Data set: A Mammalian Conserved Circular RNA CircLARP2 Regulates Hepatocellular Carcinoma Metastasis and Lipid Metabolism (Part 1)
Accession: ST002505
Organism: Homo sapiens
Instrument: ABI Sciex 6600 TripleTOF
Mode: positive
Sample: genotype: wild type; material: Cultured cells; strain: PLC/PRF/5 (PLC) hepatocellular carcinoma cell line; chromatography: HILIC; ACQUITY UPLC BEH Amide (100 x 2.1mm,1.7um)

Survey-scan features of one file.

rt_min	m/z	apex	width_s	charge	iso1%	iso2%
1.89	254.245	5.0e3	8	1	23	-
1.89	834.594	4.2e3	27	1	55	-
1.89	213.121	3.1e3	6	-	-	-
1.94	89.071	2.3e3	27	-	-	-
1.95	520.329	1.9e4	11	1	26	-
1.95	742.570	5.1e3	21	-	-	-
1.95	266.172	3.7e3	12	-	-	-
1.95	501.496	2.6e3	6	1	31	-
1.97	244.189	5.0e3	12	1	23	-
1.97	157.074	2.3e3	14	-	-	-
1.98	226.179	1.9e4	11	1	17	-
1.98	772.584	1.3e4	14	-	-	-
1.98	266.169	3.4e3	13	-	-	-
1.98	153.075	3.2e3	9	-	-	-
1.99	503.300	2.6e3	6	-	-	-
2.00	702.557	2.8e3	23	-	-	-
2.00	160.041	2.7e3	18	-	-	-
2.01	773.586	7.2e3	18	-	-	-
2.01	748.578	6.0e3	19	-	-	-
2.05	796.522	2.7e3	25	-	-	-
2.06	799.540	3.8e3	17	1	48	-
2.06	145.076	2.6e3	17	-	-	-
2.07	292.179	8.1e3	5	1	23	-
2.07	309.324	4.4e3	5	1	33	-
2.08	564.355	1.4e4	10	1	27	8
2.08	565.357	3.2e3	12	1	33	-
2.09	754.533	1.8e4	14	1	45	-
2.09	730.535	1.6e4	14	1	47	-
2.09	98.975	3.0e3	37	-	-	-
2.10	281.293	1.1e4	3	-	-	-
2.10	256.297	4.9e3	5	1	17	-
2.10	157.974	2.5e3	24	-	-	-
2.11	400.339	6.8e3	45	-	-	-
2.11	770.506	6.2e3	16	-	-	-
2.11	705.577	4.8e3	48	-	-	-
2.11	233.172	3.8e3	92	-	-	-
2.11	144.174	3.4e3	11	-	-	-
2.11	721.553	2.9e3	18	1	29	-
2.11	208.118	2.8e3	20	-	-	-
2.12	194.066	2.8e3	11	-	-	-
2.12	575.497	2.6e3	12	-	-	-
2.14	167.092	2.2e4	12	1	11	-
2.14	704.525	1.6e4	9	1	51	-
2.14	314.339	1.1e4	6	1	25	-
2.14	577.514	2.5e3	37	-	-	-
2.15	314.342	9.3e3	4	1	28	-
2.15	312.323	7.7e3	3	1	23	-
2.15	246.150	4.2e3	16	-	-	-
2.15	728.516	4.2e3	12	1	43	-
2.15	702.557	2.6e3	12	-	-	-
2.16	387.265	6.4e3	13	-	-	-
2.16	689.554	2.9e3	80	-	-	-
2.17	228.268	9.1e3	5	1	15	-
2.17	608.382	8.1e3	10	1	31	-
2.17	162.148	3.0e3	10	-	-	-
2.17	236.075	2.7e3	11	-	-	-
2.17	362.323	2.4e3	7	-	-	-
2.18	678.504	9.6e3	9	1	39	11
2.18	98.973	2.7e3	6	-	-	-
2.18	480.341	2.3e3	18	-	-	-
2.19	149.022	3.9e3	17	-	-	-
2.20	389.111	3.3e3	11	1	24	-
2.22	272.293	7.8e3	5	1	19	-
2.23	270.315	1.1e4	4	-	-	-
2.23	200.236	7.9e3	4	-	-	-
2.23	176.070	6.1e3	10	1	14	-
2.23	157.076	2.4e3	18	-	-	-
2.23	676.542	2.3e3	44	-	-	-
2.24	704.570	1.2e4	12	-	-	-
2.24	160.042	8.6e3	8	1	10	7
2.24	357.085	3.6e3	9	1	23	-
2.24	726.553	2.5e3	16	1	43	-
2.25	568.335	2.3e3	12	-	-	-
2.26	335.104	7.2e3	11	1	20	-
2.26	372.310	4.2e3	15	-	-	-
2.27	242.283	1.1e4	4	1	19	-
2.27	334.294	1.0e4	5	1	21	-
2.27	652.408	5.7e3	8	-	-	-
2.27	838.566	2.7e3	6	1	57	-
2.29	244.262	7.7e3	4	1	19	-
2.30	840.585	3.8e3	5	1	54	-
2.30	846.629	2.8e3	5	1	50	-
2.31	860.611	5.4e3	5	1	63	-
2.31	212.075	2.4e3	6	-	-	-
2.32	764.554	1.1e4	5	1	52	-
2.32	854.559	3.2e3	5	1	61	-
2.32	856.577	2.8e3	4	1	47	-
2.32	214.251	2.4e3	4	-	-	-
2.33	811.596	1.8e4	6	-	-	-
2.33	836.612	1.4e4	7	1	48	25
2.33	830.560	6.1e3	5	1	45	-
2.33	828.546	5.0e3	3	1	49	-
2.33	862.626	4.0e3	7	1	69	-
2.34	776.552	5.9e3	5	1	43	-
2.34	775.543	4.3e3	5	-	-	-
2.34	840.638	2.8e3	5	1	60	-
2.34	235.116	2.5e3	9	-	-	-
2.35	748.524	2.3e4	6	1	51	-
2.35	804.548	1.0e4	3	1	46	-
2.35	385.271	6.8e3	5	1	23	-
2.36	750.536	9.8e3	9	1	41	-
2.36	798.597	9.2e3	3	1	61	-
2.36	607.504	4.3e3	5	1	51	-
2.36	361.271	2.7e3	5	-	-	-
2.36	508.278	2.5e3	6	1	44	-
2.38	824.550	6.9e3	7	1	47	-
2.38	778.532	6.5e3	4	1	49	-
2.38	364.261	5.0e3	7	1	27	-
2.38	752.549	3.6e3	9	1	47	-
2.38	738.536	3.3e3	6	1	51	-
2.38	722.507	3.2e3	8	1	60	-
2.38	696.432	2.9e3	10	1	38	-
2.38	714.537	2.5e3	8	-	-	-
2.39	800.610	1.8e4	6	1	56	34
2.39	724.524	1.1e4	7	1	43	-
2.39	186.220	4.3e3	3	-	-	-
2.39	784.140	4.1e3	5	1	54	-
2.40	282.192	4.8e3	5	-	-	-
2.40	796.521	4.2e3	7	1	77	-
2.40	649.517	4.1e3	7	1	42	-
2.41	758.209	9.1e3	6	1	54	23
2.41	726.535	3.7e3	6	-	-	-
2.42	798.538	1.4e4	17	1	46	-
2.42	625.514	6.3e3	15	1	63	-
2.42	303.172	5.3e3	12	-	-	-
2.42	702.540	4.6e3	10	-	-	-
2.42	756.207	4.1e3	5	-	-	-
2.42	651.529	2.7e3	6	-	-	-
2.42	623.501	2.6e3	5	-	-	-
2.43	764.518	6.2e3	5	-	-	-
2.43	730.271	5.8e3	5	1	47	21
2.43	765.534	3.3e3	8	-	-	-
2.44	202.216	1.1e4	4	-	-	-
2.44	749.579	8.0e3	6	1	35	-
2.44	740.468	3.5e3	8	-	-	-
2.44	749.533	3.4e3	6	-	-	-
2.45	770.504	9.5e3	7	1	47	-
2.45	599.500	5.0e3	6	1	45	-
2.45	752.516	4.2e3	6	-	-	-
2.45	740.460	2.7e3	5	-	-	-
2.45	85.909	2.6e3	178	-	-	-
2.46	721.553	1.3e4	4	1	34	-
2.46	740.516	8.0e3	6	1	66	-
2.46	726.501	6.3e3	5	1	37	-
2.46	674.508	3.0e3	7	-	-	-
2.46	369.348	2.7e3	4	-	-	-
2.47	742.531	8.0e3	8	1	47	-
2.47	601.515	6.1e3	7	1	36	-
2.47	818.586	5.8e3	5	1	52	-
2.47	576.512	5.4e3	5	-	-	-
2.47	438.298	2.6e3	4	-	-	-
2.48	603.531	1.8e4	8	1	44	19
2.48	728.517	1.3e4	5	1	49	-
2.48	702.505	2.6e3	5	-	-	-
2.49	575.499	1.4e4	6	1	47	-
2.49	768.576	7.4e3	8	-	-	-
2.49	700.485	4.9e3	5	1	64	-
2.49	793.575	4.8e3	8	-	-	-
2.49	664.525	4.3e3	5	1	52	-
2.49	738.497	2.7e3	9	1	65	-
2.51	155.154	1.1e4	5	-	-	-
2.51	577.518	1.0e4	9	1	42	11
2.51	791.564	2.5e3	5	-	-	-
2.52	290.140	2.7e3	10	-	-	-
2.53	549.483	9.3e3	5	1	34	7
2.53	690.502	7.3e3	3	1	41	-
2.53	764.539	5.8e3	5	-	-	-
2.54	522.352	1.1e4	16	-	-	-
2.54	800.545	2.6e3	9	-	-	-
2.55	529.354	1.1e4	3	1	36	12
2.55	367.131	1.0e4	8	1	21	9
2.55	346.329	3.1e3	3	-	-	-
2.55	824.553	2.9e3	9	-	-	-
2.56	496.334	9.2e3	12	-	-	-
2.56	544.332	2.7e3	16	1	30	-
2.56	98.974	2.4e3	18	-	-	-
2.57	160.042	1.1e4	8	1	11	-
2.57	496.338	9.1e3	15	-	-	-
2.57	174.184	6.3e3	4	-	-	-
2.57	332.313	3.0e3	4	-	-	-
2.58	176.070	9.2e3	8	1	12	-
2.58	776.574	7.2e3	6	1	60	17
2.58	170.080	5.9e3	7	-	-	-
2.58	175.085	4.2e3	26	-	-	-
2.58	373.059	4.1e3	6	1	24	-
2.60	678.467	1.2e4	4	1	33	-
2.60	335.106	1.1e4	8	1	20	9
2.60	357.086	1.0e4	7	1	23	8
2.60	338.342	6.8e3	6	-	-	-
2.60	149.023	3.7e3	24	-	-	-
2.60	700.448	3.0e3	6	1	31	-
2.61	698.431	5.4e3	4	1	42	-
2.61	362.325	4.5e3	4	-	-	-
2.61	274.138	3.2e3	9	-	-	-
2.62	636.454	5.5e3	4	1	41	-
2.63	672.418	1.6e4	4	1	31	14
2.63	688.390	5.0e3	4	1	35	-
2.63	304.283	3.6e3	4	-	-	-
2.63	662.436	2.8e3	5	-	-	-
2.65	113.034	1.1e4	8	1	13	-
